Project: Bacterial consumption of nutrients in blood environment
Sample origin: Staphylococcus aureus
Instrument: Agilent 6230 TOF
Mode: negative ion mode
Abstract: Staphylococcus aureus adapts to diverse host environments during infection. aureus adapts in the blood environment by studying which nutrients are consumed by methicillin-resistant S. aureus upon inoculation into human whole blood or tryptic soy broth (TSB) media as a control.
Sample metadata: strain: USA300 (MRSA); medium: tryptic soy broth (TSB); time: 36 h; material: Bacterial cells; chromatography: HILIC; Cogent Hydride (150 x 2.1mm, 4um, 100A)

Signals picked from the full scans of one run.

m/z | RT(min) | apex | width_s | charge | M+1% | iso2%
248.031 | 9.21 | 9.2e3 | 6 | - | - | -
232.025 | 9.22 | 3.8e4 | 11 | - | - | -
300.013 | 9.22 | 3.1e4 | 11 | - | - | -
532.251 | 9.22 | 2.2e4 | 11 | 1 | 43 | 15
200.016 | 9.22 | 1.5e4 | 12 | - | - | -
417.191 | 9.22 | 1.4e4 | 11 | 1 | 36 | 21
357.168 | 9.22 | 7.6e3 | 11 | - | - | -
398.151 | 9.24 | 4.7e4 | 11 | 1 | 23 | 10
396.165 | 9.24 | 2.0e4 | 17 | 1 | 25 | -
474.183 | 9.24 | 1.1e4 | 28 | - | - | -
372.138 | 9.24 | 1.0e4 | 17 | - | - | -
278.031 | 9.24 | 9.8e3 | 10 | - | - | -
221.996 | 9.24 | 8.0e3 | 12 | - | - | -
337.123 | 9.24 | 7.1e3 | 13 | - | - | -
343.122 | 9.24 | 6.6e3 | 11 | - | - | -
679.248 | 9.24 | 5.9e3 | 12 | - | - | -
198.051 | 9.24 | 5.8e3 | 22 | - | - | -
292.064 | 9.26 | 5.1e4 | 35 | - | - | -
480.131 | 9.26 | 4.4e4 | 55 | 1 | 24 | -
783.353 | 9.26 | 7.6e3 | 14 | 1 | 58 | -
351.088 | 9.26 | 7.4e3 | 8 | - | - | -
601.241 | 9.26 | 6.7e3 | 14 | 1 | 52 | 46
435.199 | 9.27 | 4.3e4 | 11 | 1 | 26 | -
317.145 | 9.27 | 1.5e4 | 14 | - | - | -
336.093 | 9.27 | 1.2e4 | 31 | - | - | -
611.261 | 9.27 | 1.2e4 | 14 | - | - | -
221.998 | 9.27 | 8.3e3 | 14 | - | - | -
627.238 | 9.27 | 7.0e3 | 15 | - | - | -
202.012 | 9.27 | 6.2e3 | 12 | - | - | -
573.290 | 9.29 | 1.8e4 | 23 | - | - | -
574.264 | 9.29 | 1.1e4 | 6 | - | - | -
462.184 | 9.29 | 1.0e4 | 11 | - | - | -
1021.601 | 9.29 | 8.5e3 | 12 | - | - | -
402.116 | 9.31 | 2.9e4 | 21 | - | - | -
333.023 | 9.31 | 9.6e3 | 9 | - | - | -
248.039 | 9.31 | 8.8e3 | 33 | - | - | -
288.122 | 9.32 | 3.8e4 | 23 | 1 | 21 | 38
388.147 | 9.32 | 1.9e4 | 12 | - | - | -
529.261 | 9.32 | 1.1e4 | 14 | - | - | -
216.044 | 9.32 | 1.1e4 | 22 | - | - | -
744.335 | 9.32 | 8.4e3 | 11 | 1 | 51 | -
307.100 | 9.32 | 8.4e3 | 9 | - | - | -
604.238 | 9.32 | 6.8e3 | 5 | - | - | -
564.196 | 9.32 | 6.5e3 | 9 | - | - | -
136.863 | 9.34 | 3.3e4 | 40 | - | - | -
415.192 | 9.34 | 8.1e3 | 13 | - | - | -
214.047 | 9.36 | 2.2e4 | 23 | - | - | -
1037.993 | 9.36 | 7.4e3 | 31 | - | - | -
389.134 | 9.36 | 6.8e3 | 5 | - | - | -
450.162 | 9.36 | 5.9e3 | 18 | - | - | -
310.107 | 9.36 | 5.8e3 | 13 | - | - | -
371.154 | 9.37 | 1.2e4 | 9 | - | - | -
622.355 | 9.37 | 8.3e3 | 10 | 1 | 36 | -
404.141 | 9.39 | 4.2e4 | 9 | 1 | 24 | -
326.096 | 9.39 | 9.1e3 | 20 | - | - | -
609.247 | 9.39 | 8.0e3 | 24 | 1 | 37 | -
440.121 | 9.41 | 9.5e3 | 10 | - | - | -
426.125 | 9.41 | 9.3e3 | 10 | - | - | -
462.102 | 9.42 | 6.5e3 | 5 | - | - | -
574.280 | 9.44 | 9.3e3 | 4 | - | - | -
372.118 | 9.46 | 9.2e3 | 6 | - | - | -
401.075 | 9.46 | 8.8e3 | 9 | - | - | -
928.361 | 9.46 | 7.9e3 | 11 | 1 | 45 | -
385.171 | 9.46 | 7.7e3 | 9 | - | - | -
576.269 | 9.47 | 4.3e4 | 10 | 1 | 33 | 15
906.381 | 9.47 | 1.6e4 | 11 | 1 | 42 | -
584.303 | 9.47 | 1.4e4 | 12 | 1 | 32 | -
651.222 | 9.47 | 1.4e4 | 11 | 1 | 35 | 25
704.299 | 9.47 | 8.0e3 | 11 | 1 | 50 | -
719.207 | 9.47 | 5.8e3 | 12 | 1 | 60 | -
635.247 | 9.49 | 4.0e4 | 11 | 1 | 34 | 13
884.399 | 9.49 | 3.2e4 | 10 | 1 | 48 | 16
780.424 | 9.49 | 2.0e4 | 14 | 1 | 47 | 16
569.232 | 9.49 | 1.1e4 | 7 | - | - | -
448.171 | 9.49 | 9.2e3 | 8 | 1 | 42 | -
323.060 | 9.49 | 8.5e3 | 8 | - | - | -
703.235 | 9.49 | 8.0e3 | 13 | - | - | -
574.268 | 9.49 | 8.0e3 | 4 | - | - | -
654.294 | 9.49 | 7.8e3 | 8 | - | - | -
460.201 | 9.49 | 6.4e3 | 11 | - | - | -
541.229 | 9.51 | 5.0e4 | 7 | 1 | 28 | -
620.216 | 9.51 | 3.9e4 | 9 | 1 | 32 | 10
531.196 | 9.51 | 2.6e4 | 5 | 1 | 38 | -
417.121 | 9.51 | 1.9e4 | 8 | - | - | -
333.079 | 9.51 | 1.8e4 | 10 | - | - | -
642.203 | 9.51 | 1.4e4 | 7 | - | - | -
328.089 | 9.51 | 1.4e4 | 6 | - | - | -
654.302 | 9.51 | 7.8e3 | 20 | - | - | -
693.208 | 9.51 | 7.6e3 | 12 | - | - | -
711.227 | 9.51 | 6.7e3 | 11 | 1 | 59 | 41
879.366 | 9.51 | 6.1e3 | 8 | - | - | -
851.363 | 9.52 | 1.8e4 | 9 | 1 | 40 | 26
824.382 | 9.52 | 1.6e4 | 8 | 1 | 44 | 19
873.345 | 9.52 | 1.0e4 | 10 | 1 | 52 | 47
644.248 | 9.52 | 8.0e3 | 13 | - | - | -
525.176 | 9.52 | 7.5e3 | 11 | - | - | -
616.267 | 9.52 | 6.5e3 | 8 | - | - | -
522.230 | 9.54 | 2.1e4 | 8 | 1 | 29 | -
976.546 | 9.54 | 1.0e4 | 15 | 1 | 66 | -
438.233 | 9.54 | 8.5e3 | 8 | - | - | -
363.061 | 9.54 | 6.5e3 | 5 | - | - | -
546.261 | 9.54 | 6.4e3 | 12 | 1 | 43 | -
895.329 | 9.54 | 5.8e3 | 11 | - | - | -
355.102 | 9.56 | 3.9e4 | 10 | - | - | -
557.224 | 9.56 | 2.0e4 | 10 | 1 | 34 | -
357.102 | 9.56 | 1.8e4 | 5 | - | - | -
319.124 | 9.57 | 4.4e4 | 10 | 1 | 15 | -
370.122 | 9.59 | 4.3e4 | 10 | - | - | -
490.240 | 9.59 | 2.7e4 | 9 | - | - | -
513.266 | 9.59 | 2.0e4 | 7 | 1 | 28 | -
314.088 | 9.59 | 1.4e4 | 10 | 1 | 24 | 43
496.232 | 9.59 | 6.5e3 | 8 | - | - | -
354.100 | 9.59 | 6.4e3 | 11 | - | - | -
324.115 | 9.61 | 2.4e4 | 11 | - | - | -
516.211 | 9.61 | 1.6e4 | 10 | 1 | 32 | -
392.106 | 9.61 | 1.3e4 | 10 | - | - | -
464.221 | 9.61 | 7.2e3 | 4 | - | - | -
325.057 | 9.61 | 6.3e3 | 8 | - | - | -
581.219 | 9.62 | 1.4e4 | 11 | 1 | 34 | -
130.952 | 9.64 | 7.0e3 | 8 | - | - | -
1158.093 | 9.66 | 2.5e4 | 74 | - | - | -
447.001 | 9.66 | 6.7e3 | 44 | - | - | -
810.435 | 9.67 | 2.8e4 | 12 | 1 | 44 | 20
323.086 | 9.67 | 6.3e3 | 4 | - | - | -
322.077 | 9.69 | 3.5e4 | 26 | - | - | -
420.173 | 9.69 | 1.4e4 | 14 | 1 | 30 | -
639.182 | 9.69 | 1.1e4 | 12 | 1 | 39 | -
587.172 | 9.69 | 7.1e3 | 10 | - | - | -
571.197 | 9.71 | 4.2e4 | 9 | 1 | 26 | -
445.186 | 9.71 | 3.9e4 | 19 | 1 | 27 | -
787.314 | 9.71 | 2.7e4 | 9 | 1 | 36 | 17
809.295 | 9.71 | 1.1e4 | 9 | 1 | 41 | -
629.156 | 9.71 | 9.2e3 | 10 | - | - | -
831.276 | 9.71 | 9.1e3 | 10 | 1 | 43 | -
513.150 | 9.71 | 7.9e3 | 21 | - | - | -
555.132 | 9.71 | 7.9e3 | 81 | - | - | -
457.027 | 9.71 | 6.0e3 | 70 | - | - | -
491.183 | 9.72 | 1.2e4 | 6 | - | - | -
912.427 | 9.72 | 6.3e3 | 7 | - | - | -
475.193 | 9.76 | 2.9e4 | 36 | - | - | -
253.093 | 9.76 | 1.9e4 | 20 | - | - | -
600.296 | 9.76 | 9.6e3 | 13 | 1 | 43 | -
461.201 | 9.76 | 8.9e3 | 10 | - | - | -
337.080 | 9.76 | 7.6e3 | 14 | - | - | -
499.175 | 9.76 | 7.2e3 | 20 | - | - | -
311.024 | 9.76 | 6.4e3 | 95 | - | - | -
343.162 | 9.77 | 9.9e3 | 5 | - | - | -
881.472 | 9.79 | 1.5e4 | 15 | 1 | 49 | -
1135.551 | 9.79 | 1.2e4 | 16 | 1 | 65 | 52
563.246 | 9.79 | 7.8e3 | 11 | 1 | 41 | -
495.261 | 9.81 | 3.4e4 | 12 | 1 | 24 | -
333.029 | 9.81 | 1.9e4 | 27 | - | - | -
553.218 | 9.81 | 6.6e3 | 13 | - | - | -
1145.580 | 9.81 | 6.0e3 | 15 | 1 | 59 | -
540.276 | 9.81 | 6.0e3 | 7 | - | - | -
496.263 | 9.82 | 9.6e3 | 12 | - | - | -
111.862 | 9.84 | 9.4e3 | 9 | - | - | -
363.143 | 9.87 | 1.3e4 | 21 | 1 | 29 | -
777.337 | 9.87 | 6.1e3 | 16 | 1 | 57 | -
755.355 | 9.89 | 2.0e4 | 14 | 1 | 40 | 18
297.097 | 9.91 | 2.4e4 | 31 | 1 | 19 | -
350.101 | 9.91 | 9.8e3 | 21 | - | - | -
158.990 | 9.92 | 1.7e4 | 221 | - | - | -
668.304 | 9.92 | 7.6e3 | 23 | 1 | 44 | -
357.133 | 9.92 | 6.3e3 | 17 | - | - | -
90.130 | 9.94 | 9.1e3 | 25 | - | - | -
476.197 | 9.94 | 8.3e3 | 37 | - | - | -
385.938 | 9.94 | 5.8e3 | 217 | - | - | -
548.195 | 9.96 | 3.0e4 | 9 | 1 | 28 | -
570.179 | 9.96 | 9.9e3 | 11 | - | - | -
614.225 | 9.96 | 8.3e3 | 9 | - | - | -
372.110 | 9.96 | 7.0e3 | 8 | - | - | -
283.102 | 9.97 | 9.3e3 | 15 | - | - | -
273.075 | 9.99 | 4.9e4 | 16 | 1 | 14 | 32
336.101 | 9.99 | 1.2e4 | 4 | - | - | -
452.250 | 10.01 | 2.1e4 | 10 | 1 | 26 | -
329.146 | 10.01 | 1.6e4 | 12 | - | - | -
258.074 | 10.01 | 1.2e4 | 30 | - | - | -
365.129 | 10.01 | 1.1e4 | 13 | - | - | -
146.923 | 10.01 | 8.8e3 | 69 | - | - | -
674.280 | 10.01 | 6.7e3 | 12 | - | - | -
300.092 | 10.02 | 1.2e4 | 17 | 1 | 27 | -
550.180 | 10.02 | 7.4e3 | 7 | - | - | -
138.860 | 10.06 | 7.1e3 | 58 | - | - | -
177.065 | 10.06 | 6.3e3 | 45 | - | - | -
311.100 | 10.07 | 4.0e4 | 43 | 1 | 17 | -
142.928 | 10.07 | 1.2e4 | 74 | - | - | -
136.980 | 10.07 | 9.3e3 | 8 | - | - | -
90.123 | 10.07 | 8.6e3 | 7 | - | - | -
321.128 | 10.07 | 8.2e3 | 14 | - | - | -
312.102 | 10.07 | 6.8e3 | 32 | - | - | -
499.185 | 10.07 | 6.6e3 | 8 | - | - | -
438.233 | 10.07 | 5.8e3 | 19 | - | - | -
112.039 | 10.09 | 5.1e4 | 45 | - | - | -
136.861 | 10.09 | 4.6e4 | 84 | - | - | -
389.117 | 10.09 | 4.6e4 | 25 | - | - | -
589.311 | 10.09 | 7.4e3 | 60 | - | - | -
65.999 | 10.11 | 9.5e3 | 44 | - | - | -
390.127 | 10.11 | 8.0e3 | 23 | - | - | -
313.100 | 10.12 | 1.4e4 | 30 | 1 | 21 | -
240.093 | 10.12 | 6.8e3 | 84 | - | - | -
836.429 | 10.14 | 3.7e4 | 12 | 1 | 51 | 16
431.172 | 10.14 | 1.2e4 | 14 | - | - | -
894.388 | 10.14 | 9.9e3 | 12 | 1 | 59 | 50
231.046 | 10.14 | 7.7e3 | 13 | - | - | -
256.068 | 10.14 | 6.4e3 | 15 | - | - | -
417.165 | 10.14 | 5.8e3 | 13 | - | - | -
307.066 | 10.16 | 4.6e4 | 13 | 1 | 19 | -
229.046 | 10.16 | 2.4e4 | 13 | - | - | -
935.519 | 10.16 | 1.5e4 | 10 | 1 | 58 | 23
904.416 | 10.16 | 8.6e3 | 13 | 1 | 56 | -
251.094 | 10.16 | 7.1e3 | 19 | - | - | -
696.295 | 10.17 | 1.4e4 | 11 | 1 | 43 | -
250.964 | 10.17 | 7.1e3 | 56 | - | - | -
367.100 | 10.17 | 6.5e3 | 15 | - | - | -
447.211 | 10.19 | 1.7e4 | 7 | 1 | 26 | 38
686.268 | 10.19 | 1.6e4 | 11 | 1 | 46 | 47
252.096 | 10.19 | 1.5e4 | 17 | - | - | -
866.405 | 10.19 | 8.2e3 | 11 | 1 | 55 | -
525.239 | 10.19 | 6.2e3 | 12 | 1 | 39 | -
754.254 | 10.19 | 5.9e3 | 12 | - | - | -
764.285 | 10.19 | 5.9e3 | 12 | 1 | 49 | -
888.388 | 10.21 | 7.8e3 | 11 | - | - | -
413.129 | 10.21 | 5.8e3 | 14 | - | - | -
393.153 | 10.22 | 1.9e4 | 11 | 1 | 31 | 42
573.318 | 10.22 | 1.4e4 | 59 | 1 | 44 | -
403.158 | 10.22 | 6.1e3 | 17 | - | - | -
477.171 | 10.24 | 5.0e4 | 12 | 1 | 25 | -
366.092 | 10.24 | 3.0e4 | 19 | - | - | -
112.937 | 10.24 | 2.3e4 | 128 | - | - | -
288.075 | 10.24 | 2.2e4 | 19 | - | - | -
409.182 | 10.24 | 1.3e4 | 14 | 1 | 28 | -
335.104 | 10.24 | 1.2e4 | 14 | - | - | -
296.057 | 10.24 | 1.2e4 | 5 | - | - | -
238.984 | 10.24 | 1.0e4 | 127 | - | - | -
290.073 | 10.24 | 8.7e3 | 18 | - | - | -
193.073 | 10.24 | 7.6e3 | 24 | - | - | -
479.192 | 10.24 | 7.3e3 | 17 | - | - | -
598.283 | 10.26 | 2.9e4 | 10 | 1 | 35 | -
601.276 | 10.26 | 1.9e4 | 12 | 1 | 36 | 20
1165.809 | 10.26 | 1.4e4 | 16 | 1 | 86 | 69
127.013 | 10.26 | 6.6e3 | 71 | - | - | -
223.082 | 10.27 | 5.2e4 | 19 | 1 | 15 | -
218.962 | 10.27 | 9.5e3 | 56 | - | - | -
291.071 | 10.27 | 7.5e3 | 24 | - | - | -
90.129 | 10.29 | 8.9e3 | 8 | - | - | -
360.106 | 10.31 | 9.3e3 | 48 | 1 | 35 | -
136.975 | 10.31 | 8.7e3 | 52 | - | - | -
239.981 | 10.32 | 1.1e4 | 130 | - | - | -
566.256 | 10.32 | 8.7e3 | 12 | - | - | -
684.257 | 10.32 | 8.0e3 | 10 | 1 | 43 | -
365.035 | 10.32 | 6.8e3 | 58 | - | - | -
694.276 | 10.32 | 5.9e3 | 15 | - | - | -
571.496 | 10.34 | 1.2e4 | 93 | 1 | 46 | -
1065.926 | 10.34 | 1.1e4 | 72 | - | - | -
864.395 | 10.34 | 5.8e3 | 12 | 1 | 48 | -
204.969 | 10.36 | 1.4e4 | 95 | - | - | -
251.088 | 10.36 | 7.0e3 | 13 | - | - | -
103.976 | 10.36 | 5.9e3 | 9 | - | - | -
379.138 | 10.37 | 1.6e4 | 13 | 1 | 24 | 42
495.300 | 10.37 | 9.5e3 | 54 | 1 | 41 | -
341.101 | 10.37 | 6.1e3 | 7 | - | - | -
115.920 | 10.39 | 1.8e4 | 110 | - | - | -
349.126 | 10.39 | 1.5e4 | 10 | - | - | -
327.069 | 10.39 | 1.3e4 | 16 | - | - | -
357.131 | 10.39 | 1.1e4 | 17 | - | - | -
355.006 | 10.39 | 8.4e3 | 64 | - | - | -
268.038 | 10.39 | 7.6e3 | 28 | - | - | -
488.985 | 10.39 | 6.3e3 | 52 | - | - | -
136.886 | 10.41 | 3.4e4 | 81 | - | - | -
155.011 | 10.41 | 3.0e4 | 65 | - | - | -
463.183 | 10.41 | 1.7e4 | 21 | 1 | 34 | -
509.041 | 10.41 | 7.2e3 | 56 | - | - | -
296.979 | 10.41 | 6.6e3 | 71 | - | - | -
375.137 | 10.41 | 6.5e3 | 17 | - | - | -
136.987 | 10.41 | 6.3e3 | 6 | - | - | -
286.949 | 10.42 | 2.9e4 | 35 | 1 | 14 | 15
129.975 | 10.42 | 1.4e4 | 50 | - | - | -
420.997 | 10.42 | 6.6e3 | 50 | - | - | -
210.967 | 10.44 | 4.5e4 | 52 | - | - | -
146.964 | 10.44 | 1.8e4 | 25 | - | - | -
160.914 | 10.44 | 7.3e3 | 46 | - | - | -
1055.876 | 10.44 | 6.0e3 | 55 | - | - | -
330.077 | 10.46 | 3.6e4 | 21 | 1 | 18 | -
92.927 | 10.46 | 2.6e4 | 56 | - | - | -
182.029 | 10.46 | 1.0e4 | 49 | - | - | -
137.967 | 10.46 | 1.0e4 | 100 | - | - | -
323.071 | 10.46 | 8.3e3 | 30 | - | - | -
186.001 | 10.46 | 7.9e3 | 52 | - | - | -
298.050 | 10.46 | 6.3e3 | 13 | - | - | -
142.978 | 10.47 | 1.5e4 | 101 | - | - | -
248.038 | 10.47 | 1.0e4 | 64 | - | - | -
411.055 | 10.47 | 1.0e4 | 37 | 1 | 30 | -
279.081 | 10.47 | 8.7e3 | 19 | - | - | -
1021.614 | 10.47 | 8.1e3 | 23 | - | - | -
378.157 | 10.47 | 6.4e3 | 9 | - | - | -
176.040 | 10.47 | 6.1e3 | 8 | - | - | -
454.183 | 10.49 | 2.4e4 | 18 | 1 | 31 | -
81.978 | 10.49 | 2.2e4 | 94 | - | - | -
94.924 | 10.49 | 1.7e4 | 79 | - | - | -
116.927 | 10.49 | 1.4e4 | 120 | - | - | -
174.044 | 10.49 | 8.6e3 | 21 | - | - | -
403.178 | 10.49 | 7.4e3 | 12 | - | - | -
376.098 | 10.49 | 6.4e3 | 12 | - | - | -
353.009 | 10.51 | 1.2e4 | 51 | - | - | -
378.153 | 10.51 | 6.2e3 | 9 | - | - | -
481.181 | 10.51 | 6.1e3 | 18 | - | - | -
595.142 | 10.52 | 2.5e4 | 11 | 1 | 32 | -
252.062 | 10.52 | 2.0e4 | 17 | - | - | -
376.166 | 10.52 | 1.6e4 | 20 | - | - | -
296.051 | 10.52 | 1.3e4 | 5 | - | - | -
254.058 | 10.52 | 6.9e3 | 26 | - | - | -
162.838 | 10.54 | 1.2e4 | 57 | - | - | -
157.009 | 10.54 | 1.1e4 | 60 | - | - | -
194.100 | 10.54 | 1.0e4 | 22 | - | - | -
83.975 | 10.54 | 8.6e3 | 77 | - | - | -
485.200 | 10.54 | 7.2e3 | 14 | - | - | -
184.073 | 10.56 | 8.7e3 | 22 | - | - | -
251.091 | 10.56 | 7.3e3 | 11 | - | - | -
160.841 | 10.59 | 1.3e4 | 55 | - | - | -
391.156 | 10.59 | 9.0e3 | 13 | - | - | -
983.994 | 10.59 | 7.5e3 | 139 | 1 | 37 | -
418.181 | 10.59 | 6.7e3 | 16 | - | - | -
509.051 | 10.59 | 6.1e3 | 7 | - | - | -
117.018 | 10.59 | 6.0e3 | 65 | - | - | -
393.151 | 10.61 | 4.3e4 | 8 | 1 | 25 | -
389.156 | 10.61 | 3.0e4 | 7 | - | - | -
631.250 | 10.61 | 2.9e4 | 8 | 1 | 36 | 22
507.146 | 10.61 | 1.2e4 | 6 | 1 | 34 | -
353.181 | 10.61 | 1.1e4 | 10 | 1 | 27 | -
451.119 | 10.61 | 9.0e3 | 4 | - | - | -
461.143 | 10.61 | 8.1e3 | 10 | - | - | -
591.282 | 10.61 | 7.7e3 | 10 | - | - | -
319.127 | 10.61 | 6.6e3 | 7 | - | - | -
600.244 | 10.62 | 7.8e3 | 13 | 1 | 43 | -
362.145 | 10.64 | 3.8e4 | 11 | 1 | 26 | -
398.123 | 10.64 | 2.2e4 | 11 | 1 | 23 | 39
741.323 | 10.64 | 1.1e4 | 8 | 1 | 49 | -
329.150 | 10.64 | 7.5e3 | 16 | - | - | -
467.176 | 10.64 | 6.2e3 | 12 | - | - | -
734.264 | 10.66 | 1.2e4 | 9 | 1 | 39 | 46
665.301 | 10.67 | 1.4e4 | 9 | 1 | 37 | 42
698.288 | 10.67 | 7.3e3 | 9 | - | - | -
296.097 | 10.69 | 4.5e4 | 9 | - | - | -
250.093 | 10.69 | 4.3e4 | 9 | - | - | -
571.130 | 10.69 | 2.7e4 | 8 | 1 | 29 | -
251.093 | 10.69 | 9.3e3 | 16 | - | - | -
609.156 | 10.69 | 7.5e3 | 11 | - | - | -
718.270 | 10.69 | 6.3e3 | 9 | 1 | 41 | -
309.155 | 10.71 | 1.1e4 | 10 | - | - | -
406.149 | 10.74 | 1.4e4 | 8 | - | - | -
407.167 | 10.74 | 1.1e4 | 64 | - | - | -
618.672 | 10.74 | 6.0e3 | 46 | - | - | -
566.257 | 10.76 | 1.5e4 | 9 | 1 | 32 | -
441.209 | 10.76 | 8.4e3 | 13 | - | - | -
408.157 | 10.76 | 6.4e3 | 15 | - | - | -
568.214 | 10.79 | 3.4e4 | 6 | 1 | 27 | 46
770.338 | 10.79 | 1.6e4 | 5 | 1 | 36 | -
486.188 | 10.79 | 8.6e3 | 9 | 1 | 42 | -
732.297 | 10.79 | 8.0e3 | 7 | - | - | -
590.195 | 10.79 | 7.7e3 | 7 | - | - | -
600.229 | 10.79 | 7.1e3 | 5 | - | - | -
705.330 | 10.81 | 1.3e4 | 7 | 1 | 39 | -
350.102 | 10.81 | 7.5e3 | 7 | - | - | -
769.896 | 10.81 | 6.2e3 | 11 | - | - | -
967.397 | 10.82 | 3.4e4 | 7 | 1 | 45 | 13
264.109 | 10.82 | 3.0e4 | 7 | - | - | -
945.416 | 10.82 | 1.9e4 | 8 | 1 | 56 | 23
768.894 | 10.82 | 7.8e3 | 9 | 2 | 84 | -
358.047 | 10.82 | 7.5e3 | 11 | - | - | -
560.169 | 10.82 | 6.5e3 | 8 | - | - | -
329.145 | 10.82 | 6.4e3 | 33 | - | - | -
310.114 | 10.84 | 2.7e4 | 8 | 1 | 19 | -
535.207 | 10.84 | 1.1e4 | 7 | - | - | -
333.083 | 10.84 | 8.7e3 | 8 | - | - | -
355.062 | 10.84 | 7.5e3 | 8 | - | - | -
393.151 | 10.84 | 5.9e3 | 5 | - | - | -
297.102 | 10.86 | 2.3e4 | 4 | 1 | 14 | -
513.222 | 10.86 | 2.2e4 | 6 | 1 | 26 | 16
557.184 | 10.86 | 6.9e3 | 9 | - | - | -
959.987 | 10.86 | 6.6e3 | 141 | - | - | -
277.107 | 10.89 | 2.5e4 | 7 | 1 | 17 | 36
420.164 | 10.89 | 2.1e4 | 6 | 1 | 25 | -
355.122 | 10.91 | 1.9e4 | 6 | - | - | -
479.227 | 10.91 | 1.9e4 | 7 | - | - | -
1037.992 | 10.91 | 6.8e3 | 28 | - | - | -
761.367 | 10.92 | 3.7e4 | 6 | 1 | 40 | 13
720.302 | 10.92 | 1.6e4 | 10 | 1 | 45 | -
426.196 | 10.92 | 7.3e3 | 5 | - | - | -
648.296 | 10.94 | 3.6e4 | 6 | 1 | 33 | 10
840.389 | 10.94 | 2.3e4 | 6 | 1 | 44 | 19
706.255 | 10.94 | 1.5e4 | 6 | 1 | 33 | 56
678.277 | 10.94 | 1.5e4 | 6 | 1 | 33 | -
716.283 | 10.94 | 1.3e4 | 6 | 1 | 41 | -
462.175 | 10.94 | 1.1e4 | 10 | 1 | 29 | 48
670.278 | 10.94 | 1.1e4 | 7 | 1 | 46 | -
1183.609 | 10.94 | 9.1e3 | 4 | 1 | 82 | -
696.230 | 10.94 | 9.0e3 | 6 | - | - | -
774.242 | 10.94 | 9.0e3 | 9 | 1 | 47 | 51
784.271 | 10.94 | 8.7e3 | 5 | 1 | 41 | -
